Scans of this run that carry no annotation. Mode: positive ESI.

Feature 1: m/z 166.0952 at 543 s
83.062; 2
84.042; 3
107.057; 2
124.087; 51
125.071; 7
148.086; 6
166.097; 100

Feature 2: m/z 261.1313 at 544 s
90.975; 7
123.109; 7
126.027; 13
132.052; 6
136.089; 6
233.064; 6
245.150; 7
261.129; 100

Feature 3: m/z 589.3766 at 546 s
87.043; 3
99.079; 3
157.119; 4
195.976; 4
219.013; 3
226.946; 5
441.941; 3
471.970; 4
510.345; 3
587.430; 4
587.547; 100
587.780; 4
587.831; 4

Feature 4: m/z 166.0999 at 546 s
83.059; 2
84.043; 7
84.061; 2
124.087; 77
125.084; 7
150.069; 3
151.009; 3
166.098; 100

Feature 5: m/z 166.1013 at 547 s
81.039; 3
84.044; 3
107.061; 7
124.087; 73
125.081; 15
148.086; 5
151.013; 3
166.098; 100

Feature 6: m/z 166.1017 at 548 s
81.043; 3
83.059; 7
84.045; 7
100.085; 4
109.082; 4
124.087; 100
125.083; 8
126.069; 4
148.088; 14

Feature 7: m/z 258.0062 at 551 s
90.975; 100
104.009; 18
108.986; 12
134.068; 10
135.030; 7
144.081; 8
148.018; 7
190.019; 12
191.013; 7
192.025; 9
217.086; 5
220.024; 12
239.112; 6
256.116; 7
256.184; 7
256.297; 9

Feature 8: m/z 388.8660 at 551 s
82.941; 9
92.058; 8
123.043; 7
151.091; 5
152.014; 7
152.961; 7
158.963; 6
160.116; 8
169.033; 6
184.890; 18
185.886; 6
196.128; 8
213.980; 6
215.960; 6
220.861; 7
246.106; 6
252.878; 8
277.924; 10
283.155; 9
319.076; 7
327.130; 6
341.158; 7
341.189; 17
342.190; 10
343.013; 6
369.158; 7
386.255; 6
387.201; 100

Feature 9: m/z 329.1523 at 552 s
87.974; 7
90.951; 7
90.976; 100
91.054; 7
95.047; 9
103.037; 7
104.005; 11
123.044; 9
124.088; 42
158.964; 35
165.109; 7
169.161; 6
174.919; 7
181.075; 7
190.969; 9
190.999; 7
197.082; 7
207.129; 16
230.140; 7
235.890; 8
262.914; 8
269.178; 7
270.106; 12
290.829; 7
295.143; 14
327.149; 15

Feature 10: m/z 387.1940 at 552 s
80.947; 11
87.977; 7
90.974; 7
123.073; 5
133.080; 9
163.003; 5
163.145; 8
183.066; 7
184.889; 20
190.956; 7
191.018; 15
195.973; 9
201.073; 5
213.982; 6
216.918; 14
219.060; 11
256.144; 9
316.979; 7
317.129; 6
340.968; 5
341.203; 7
342.759; 6
371.225; 5
384.252; 6
385.178; 6
385.258; 55
385.293; 19
387.200; 100

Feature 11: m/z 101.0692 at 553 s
83.088; 3
84.087; 2
101.070; 100

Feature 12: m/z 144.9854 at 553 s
85.038; 5
103.956; 4
104.046; 4
121.966; 100
122.960; 4
123.961; 8
131.961; 10
144.982; 30

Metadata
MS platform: impact
Sample: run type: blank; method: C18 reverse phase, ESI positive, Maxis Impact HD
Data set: Malawi Legume Study
